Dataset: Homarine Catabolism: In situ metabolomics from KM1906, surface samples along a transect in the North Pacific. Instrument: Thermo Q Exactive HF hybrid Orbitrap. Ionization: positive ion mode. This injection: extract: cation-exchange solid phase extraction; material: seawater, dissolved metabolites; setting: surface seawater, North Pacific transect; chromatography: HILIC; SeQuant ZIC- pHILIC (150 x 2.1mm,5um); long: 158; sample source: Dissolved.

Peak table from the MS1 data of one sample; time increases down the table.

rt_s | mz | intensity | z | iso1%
630 | 216.067 | 1.7e4 | - | -
630 | 360.324 | 1.5e4 | - | -
631 | 174.994 | 2.3e4 | - | -
631 | 268.893 | 1.7e4 | - | -
631 | 193.134 | 1.6e4 | - | -
631 | 97.017 | 7.1e4 | - | -
631 | 156.991 | 4.5e4 | - | -
631 | 245.021 | 1.8e4 | - | -
631 | 304.900 | 1.8e4 | - | -
631 | 164.029 | 1.6e4 | - | -
631 | 124.041 | 1.5e4 | - | -
632 | 171.102 | 1.9e4 | - | -
632 | 477.869 | 1.6e4 | - | -
632 | 249.961 | 1.5e4 | - | -
633 | 216.096 | 3.1e4 | - | -
633 | 158.097 | 1.6e4 | - | -
633 | 102.055 | 1.5e4 | - | -
633 | 232.912 | 1.5e4 | - | -
633 | 366.109 | 1.5e4 | - | -
634 | 176.092 | 7.9e4 | - | -
635 | 250.129 | 2.2e4 | - | -
635 | 381.298 | 1.7e4 | - | -
636 | 192.123 | 1.8e4 | - | -
636 | 141.983 | 1.5e4 | - | -
637 | 390.964 | 1.7e4 | - | -
637 | 357.099 | 1.6e4 | - | -
637 | 111.039 | 1.6e4 | - | -
638 | 186.185 | 2.7e4 | - | -
638 | 109.065 | 1.7e4 | - | -
638 | 209.013 | 1.6e4 | - | -
639 | 160.023 | 1.6e4 | - | -
640 | 185.117 | 1.8e4 | - | -
641 | 314.886 | 1.5e4 | - | -
641 | 216.067 | 1.5e4 | - | -
643 | 253.946 | 1.7e4 | - | -
644 | 574.853 | 1.8e4 | - | -
645 | 189.087 | 1.9e4 | - | -
646 | 252.144 | 6.4e4 | - | -
646 | 680.480 | 1.8e4 | - | -
646 | 127.112 | 1.7e4 | - | -
646 | 381.298 | 1.7e4 | - | -
646 | 153.127 | 1.5e4 | - | -
647 | 202.180 | 1.8e4 | - | -
648 | 274.932 | 1.7e4 | - | -
649 | 139.112 | 1.9e4 | - | -
649 | 385.099 | 1.7e4 | - | -
649 | 130.134 | 1.5e4 | - | -
650 | 215.038 | 3.8e4 | - | -
650 | 147.074 | 2.3e4 | - | -
650 | 129.041 | 2.2e4 | - | -
650 | 154.025 | 2.2e4 | - | -
650 | 325.033 | 2.2e4 | - | -
650 | 123.056 | 2.0e4 | - | -
650 | 507.946 | 1.6e4 | - | -
650 | 128.107 | 1.6e4 | - | -
650 | 106.066 | 2.0e4 | - | -
650 | 215.164 | 1.6e4 | - | -
650 | 159.065 | 1.5e4 | - | -
650 | 173.005 | 1.5e4 | - | -
652 | 179.056 | 2.0e4 | - | -
652 | 529.928 | 1.8e4 | - | -
652 | 162.076 | 1.7e4 | - | -
652 | 340.349 | 1.7e4 | - | -
652 | 227.442 | 1.7e4 | - | -
652 | 185.154 | 1.6e4 | - | -
652 | 279.975 | 2.3e4 | - | -
652 | 249.013 | 2.2e4 | - | -
652 | 151.097 | 1.6e4 | - | -
652 | 124.041 | 1.5e4 | - | -
653 | 369.958 | 2.1e4 | - | -
653 | 211.097 | 1.6e4 | - | -
653 | 113.060 | 1.6e4 | - | -
654 | 193.053 | 7.8e4 | - | -
654 | 156.077 | 6.7e4 | - | -
654 | 179.074 | 6.3e4 | - | -
654 | 214.004 | 5.4e4 | - | -
654 | 245.113 | 5.0e4 | - | -
654 | 171.074 | 3.8e4 | - | -
654 | 216.097 | 3.3e4 | - | -
654 | 250.047 | 2.5e4 | - | -
654 | 189.985 | 1.9e4 | - | -
654 | 134.081 | 1.7e4 | - | -
654 | 117.103 | 1.6e4 | - | -
654 | 150.091 | 1.6e4 | - | -
655 | 90.092 | 6.9e4 | - | -
655 | 222.113 | 2.4e4 | - | -
655 | 288.060 | 2.4e4 | - | -
655 | 105.070 | 1.7e4 | - | -
656 | 134.100 | 4.6e4 | - | -
656 | 220.118 | 1.8e4 | - | -
658 | 177.030 | 4.8e4 | - | -
658 | 171.051 | 4.7e4 | - | -
658 | 243.109 | 3.8e4 | - | -
658 | 243.002 | 2.4e4 | - | -
658 | 140.037 | 2.0e4 | - | -
658 | 381.298 | 1.9e4 | - | -
658 | 197.096 | 1.6e4 | - | -
659 | 332.985 | 2.9e4 | - | -
659 | 254.101 | 2.3e4 | - | -
660 | 212.040 | 3.3e4 | - | -
660 | 212.165 | 1.8e4 | - | -
660 | 158.118 | 1.6e4 | - | -
661 | 213.074 | 3.4e4 | - | -
661 | 132.066 | 2.1e4 | - | -
661 | 198.185 | 1.9e4 | - | -
661 | 422.870 | 1.9e4 | - | -
661 | 116.082 | 1.8e4 | - | -
661 | 276.978 | 1.7e4 | - | -
662 | 343.055 | 4.4e4 | - | -
662 | 225.087 | 2.1e4 | - | -
662 | 278.012 | 1.7e4 | - | -
662 | 222.950 | 1.7e4 | - | -
662 | 180.982 | 1.6e4 | - | -
662 | 159.077 | 1.6e4 | - | -
663 | 136.076 | 1.8e4 | - | -
663 | 353.936 | 1.7e4 | - | -
663 | 92.071 | 1.6e4 | - | -
664 | 165.068 | 1.8e4 | - | -
664 | 477.869 | 1.7e4 | - | -
665 | 98.061 | 2.0e4 | - | -
665 | 360.324 | 1.8e4 | - | -
665 | 129.957 | 1.7e4 | - | -
665 | 227.440 | 1.5e4 | - | -
666 | 114.067 | 1.8e4 | - | -
666 | 480.862 | 1.5e4 | - | -
667 | 303.119 | 1.5e4 | - | -
668 | 380.859 | 1.8e4 | - | -
669 | 129.066 | 3.1e4 | - | -
669 | 460.854 | 1.8e4 | - | -
669 | 301.884 | 1.7e4 | - | -
669 | 431.883 | 1.5e4 | - | -
669 | 298.910 | 1.5e4 | - | -
669 | 188.128 | 1.5e4 | - | -
671 | 498.796 | 1.7e4 | - | -
672 | 240.918 | 6.7e4 | - | -
672 | 322.867 | 2.5e4 | - | -
672 | 284.295 | 1.7e4 | - | -
672 | 288.290 | 1.7e4 | - | -
672 | 381.298 | 1.7e4 | - | -
672 | 227.440 | 1.6e4 | - | -
672 | 219.936 | 1.6e4 | - | -
672 | 353.266 | 1.5e4 | - | -
673 | 210.052 | 1.9e4 | - | -
673 | 238.986 | 1.8e4 | - | -
674 | 195.122 | 2.0e4 | - | -
674 | 432.917 | 1.6e4 | - | -
674 | 160.181 | 1.5e4 | - | -
675 | 210.998 | 3.1e4 | - | -
675 | 220.925 | 2.5e4 | - | -
675 | 294.877 | 1.9e4 | - | -
675 | 99.067 | 1.8e4 | - | -
675 | 318.896 | 1.7e4 | - | -
675 | 313.984 | 1.6e4 | - | -
675 | 213.160 | 1.5e4 | - | -
676 | 279.903 | 4.1e4 | - | -
676 | 107.967 | 3.4e4 | - | -
676 | 413.872 | 2.7e4 | - | -
676 | 161.009 | 2.6e4 | - | -
676 | 358.877 | 2.4e4 | - | -
676 | 120.066 | 2.1e4 | - | -
676 | 299.943 | 1.8e4 | - | -
676 | 417.847 | 1.6e4 | - | -
676 | 191.128 | 1.5e4 | - | -
676 | 113.060 | 1.5e4 | - | -
677 | 275.928 | 5.6e4 | - | -
677 | 479.864 | 2.8e4 | - | -
677 | 169.058 | 2.0e4 | - | -
677 | 536.781 | 1.8e4 | - | -
677 | 457.880 | 1.5e4 | - | -
677 | 136.076 | 1.5e4 | - | -
678 | 574.853 | 2.0e4 | - | -
678 | 374.853 | 1.6e4 | - | -
679 | 109.065 | 1.7e4 | - | -
680 | 251.985 | 1.8e4 | - | -
680 | 217.004 | 1.6e4 | - | -
680 | 147.080 | 1.5e4 | - | -
681 | 314.886 | 1.7e4 | - | -
683 | 130.050 | 7.9e4 | - | -
683 | 282.118 | 1.8e4 | - | -
683 | 139.027 | 5.3e4 | - | -
683 | 84.045 | 2.4e4 | - | -
684 | 89.060 | 1.6e4 | - | -
685 | 146.092 | 6.5e4 | - | -
685 | 102.067 | 1.7e4 | - | -
685 | 116.082 | 1.6e4 | - | -
685 | 340.348 | 1.5e4 | - | -
686 | 155.043 | 3.2e4 | - | -
686 | 156.040 | 2.6e4 | - | -
686 | 319.930 | 2.3e4 | - | -
686 | 191.111 | 1.9e4 | - | -
686 | 170.154 | 1.5e4 | - | -
686 | 201.087 | 1.5e4 | - | -
687 | 206.102 | 6.3e4 | - | -
687 | 60.058 | 5.8e4 | - | -
687 | 204.087 | 2.9e4 | - | -
687 | 356.280 | 2.0e4 | - | -
687 | 357.099 | 1.7e4 | - | -
687 | 122.060 | 1.6e4 | - | -
687 | 130.061 | 1.6e4 | - | -
688 | 133.061 | 2.8e4 | - | -
688 | 377.042 | 2.6e4 | - | -
688 | 161.129 | 2.3e4 | - | -
688 | 189.087 | 2.3e4 | - | -
688 | 274.932 | 2.2e4 | - | -
688 | 578.971 | 1.9e4 | - | -
688 | 712.943 | 1.8e4 | - | -
688 | 192.087 | 1.6e4 | - | -
688 | 155.118 | 1.5e4 | - | -
689 | 416.051 | 3.0e4 | - | -
689 | 656.948 | 2.2e4 | - | -
689 | 107.061 | 1.6e4 | - | -
689 | 452.881 | 1.6e4 | - | -
689 | 105.070 | 1.5e4 | - | -
690 | 454.017 | 6.3e4 | - | -
690 | 398.023 | 4.5e4 | - | -
690 | 134.058 | 2.7e4 | - | -
690 | 452.977 | 1.8e4 | - | -
690 | 158.118 | 1.7e4 | - | -
691 | 509.011 | 6.8e4 | 1 | 38
691 | 419.001 | 6.4e4 | - | -
691 | 391.012 | 2.8e4 | - | -
691 | 556.989 | 2.8e4 | - | -
691 | 496.979 | 2.2e4 | - | -
691 | 412.993 | 2.0e4 | - | -
691 | 415.017 | 1.8e4 | - | -
692 | 374.040 | 3.1e4 | - | -
692 | 193.095 | 2.9e4 | - | -
692 | 473.056 | 2.0e4 | - | -
692 | 652.934 | 1.7e4 | - | -
692 | 124.051 | 1.7e4 | - | -
693 | 705.104 | 4.5e4 | - | -
693 | 727.086 | 3.7e4 | - | -
693 | 765.071 | 2.5e4 | - | -
693 | 162.076 | 1.9e4 | - | -
693 | 455.014 | 1.7e4 | - | -
693 | 139.075 | 1.7e4 | - | -
693 | 314.147 | 1.5e4 | - | -
694 | 530.992 | 5.1e4 | 1 | 25
694 | 103.051 | 4.6e4 | - | -
694 | 634.967 | 3.3e4 | - | -
694 | 227.443 | 1.9e4 | - | -
694 | 142.996 | 1.7e4 | - | -
694 | 140.107 | 1.7e4 | - | -
694 | 246.099 | 1.7e4 | - | -
695 | 648.962 | 2.6e4 | - | -
695 | 184.083 | 2.1e4 | - | -
695 | 145.097 | 2.0e4 | - | -
696 | 570.985 | 3.2e4 | - | -
696 | 396.022 | 1.5e4 | - | -
697 | 83.086 | 1.6e4 | - | -
698 | 117.066 | 4.6e4 | - | -
698 | 136.062 | 1.7e4 | - | -
698 | 174.113 | 1.6e4 | - | -
699 | 128.107 | 1.8e4 | - | -
700 | 366.109 | 2.4e4 | - | -
701 | 72.045 | 1.7e4 | - | -
701 | 203.103 | 1.5e4 | - | -
702 | 360.150 | 3.0e4 | - | -
702 | 124.041 | 2.2e4 | - | -
702 | 368.098 | 1.5e4 | - | -
703 | 476.891 | 1.6e4 | - | -
703 | 113.060 | 1.5e4 | - | -
704 | 164.981 | 1.9e4 | - | -
704 | 321.914 | 1.6e4 | - | -
705 | 106.050 | 6.6e4 | - | -
705 | 216.097 | 2.3e4 | - | -
707 | 60.058 | 5.0e4 | - | -
708 | 126.053 | 1.6e4 | - | -
708 | 230.916 | 1.5e4 | - | -
709 | 217.004 | 1.6e4 | - | -
710 | 150.014 | 2.5e4 | - | -
710 | 153.077 | 1.8e4 | - | -
710 | 183.102 | 1.7e4 | - | -
711 | 120.003 | 2.8e4 | - | -
711 | 210.097 | 2.6e4 | - | -
712 | 253.946 | 1.9e4 | - | -
713 | 127.112 | 1.6e4 | - | -
714 | 476.891 | 1.7e4 | - | -
715 | 294.972 | 6.4e4 | - | -
715 | 278.995 | 2.9e4 | - | -
715 | 456.883 | 2.3e4 | - | -
715 | 477.869 | 2.0e4 | - | -
715 | 413.872 | 1.8e4 | - | -
715 | 106.053 | 1.5e4 | - | -
716 | 478.865 | 7.4e4 | - | -
716 | 335.978 | 4.4e4 | - | -
716 | 201.033 | 3.2e4 | - | -
716 | 144.081 | 2.7e4 | - | -
716 | 322.867 | 2.3e4 | - | -
716 | 105.070 | 1.7e4 | - | -
716 | 171.102 | 1.6e4 | - | -
716 | 574.853 | 1.6e4 | - | -
716 | 368.098 | 1.5e4 | - | -
716 | 417.847 | 1.5e4 | - | -
717 | 105.043 | 7.6e4 | - | -
717 | 85.051 | 7.1e4 | - | -
717 | 120.056 | 6.4e4 | - | -
717 | 69.045 | 5.4e4 | - | -
717 | 123.056 | 5.0e4 | - | -
717 | 111.056 | 5.0e4 | - | -
717 | 84.056 | 4.5e4 | - | -
717 | 86.097 | 4.0e4 | - | -
717 | 277.098 | 3.0e4 | - | -
717 | 106.066 | 2.4e4 | - | -
717 | 166.065 | 2.3e4 | - | -
717 | 73.040 | 2.3e4 | - | -
717 | 80.948 | 2.0e4 | - | -
717 | 84.081 | 2.0e4 | - | -
717 | 334.090 | 1.9e4 | - | -
717 | 198.149 | 1.7e4 | - | -
717 | 227.439 | 1.7e4 | - | -
717 | 134.097 | 1.5e4 | - | -
717 | 215.961 | 1.5e4 | - | -
718 | 97.040 | 7.8e4 | - | -
718 | 96.045 | 6.9e4 | - | -
718 | 118.061 | 5.0e4 | - | -
718 | 324.077 | 4.7e4 | - | -
718 | 84.045 | 4.0e4 | - | -
718 | 130.050 | 4.0e4 | - | -
718 | 552.871 | 3.8e4 | - | -
718 | 438.829 | 3.7e4 | - | -
718 | 352.909 | 3.6e4 | - | -
718 | 422.870 | 2.9e4 | - | -
718 | 77.039 | 2.9e4 | - | -
718 | 272.143 | 1.6e4 | - | -
718 | 106.972 | 1.9e4 | - | -
718 | 127.087 | 1.8e4 | - | -
719 | 135.067 | 2.0e4 | - | -
719 | 117.103 | 1.8e4 | - | -
719 | 164.107 | 1.6e4 | - | -
720 | 315.921 | 4.9e4 | - | -
720 | 280.900 | 4.4e4 | - | -
720 | 556.843 | 3.0e4 | - | -
720 | 125.082 | 2.2e4 | - | -
720 | 252.046 | 1.7e4 | - | -
720 | 151.097 | 1.5e4 | - | -
720 | 214.006 | 1.5e4 | - | -
721 | 399.891 | 5.4e4 | - | -
721 | 216.095 | 4.2e4 | - | -
721 | 316.188 | 3.9e4 | - | -
721 | 192.024 | 3.5e4 | - | -
721 | 375.887 | 3.3e4 | - | -
721 | 101.079 | 1.8e4 | - | -
721 | 435.855 | 1.7e4 | - | -
721 | 202.180 | 1.6e4 | - | -
721 | 136.076 | 1.6e4 | - | -
721 | 108.045 | 1.6e4 | - | -
721 | 231.159 | 1.5e4 | - | -
721 | 202.144 | 1.5e4 | - | -
722 | 416.847 | 4.9e4 | - | -
722 | 338.870 | 4.4e4 | - | -
722 | 316.955 | 3.0e4 | - | -
722 | 357.880 | 2.9e4 | - | -
722 | 300.977 | 2.7e4 | - | -
722 | 354.939 | 2.4e4 | - | -
722 | 102.034 | 1.6e4 | - | -
723 | 374.853 | 1.9e4 | - | -
723 | 452.881 | 1.9e4 | - | -
724 | 140.021 | 3.0e4 | - | -
724 | 183.975 | 2.0e4 | - | -
724 | 340.866 | 2.0e4 | - | -
724 | 319.930 | 1.6e4 | - | -
724 | 115.087 | 1.5e4 | - | -
724 | 142.996 | 1.5e4 | - | -
725 | 274.894 | 2.9e4 | - | -
725 | 77.039 | 2.8e4 | - | -
725 | 457.880 | 1.9e4 | - | -
725 | 102.055 | 1.7e4 | - | -
725 | 246.099 | 1.5e4 | - | -
725 | 215.961 | 1.5e4 | - | -
726 | 353.906 | 4.2e4 | - | -
726 | 318.896 | 2.1e4 | - | -
726 | 272.143 | 1.8e4 | - | -
726 | 285.119 | 1.6e4 | - | -
726 | 333.056 | 1.6e4 | - | -
726 | 620.780 | 1.5e4 | - | -
727 | 162.053 | 7.3e4 | - | -
727 | 198.085 | 2.8e4 | - | -
727 | 322.867 | 2.5e4 | - | -
727 | 360.852 | 2.2e4 | - | -
727 | 100.040 | 2.0e4 | - | -
727 | 261.952 | 1.9e4 | - | -
727 | 75.094 | 1.9e4 | - | -
727 | 129.091 | 1.6e4 | - | -
728 | 174.113 | 1.8e4 | - | -
728 | 129.957 | 1.7e4 | - | -
728 | 109.065 | 1.7e4 | - | -
728 | 288.290 | 1.7e4 | - | -
728 | 180.049 | 1.6e4 | - | -
728 | 212.033 | 1.6e4 | - | -
728 | 239.970 | 1.5e4 | - | -
728 | 164.981 | 1.5e4 | - | -
729 | 176.103 | 3.9e4 | - | -
729 | 124.041 | 1.8e4 | - | -
729 | 122.060 | 1.8e4 | - | -
730 | 479.864 | 2.5e4 | - | -
730 | 304.900 | 2.1e4 | - | -
730 | 140.126 | 1.7e4 | - | -
730 | 302.882 | 1.5e4 | - | -
731 | 159.077 | 2.9e4 | - | -
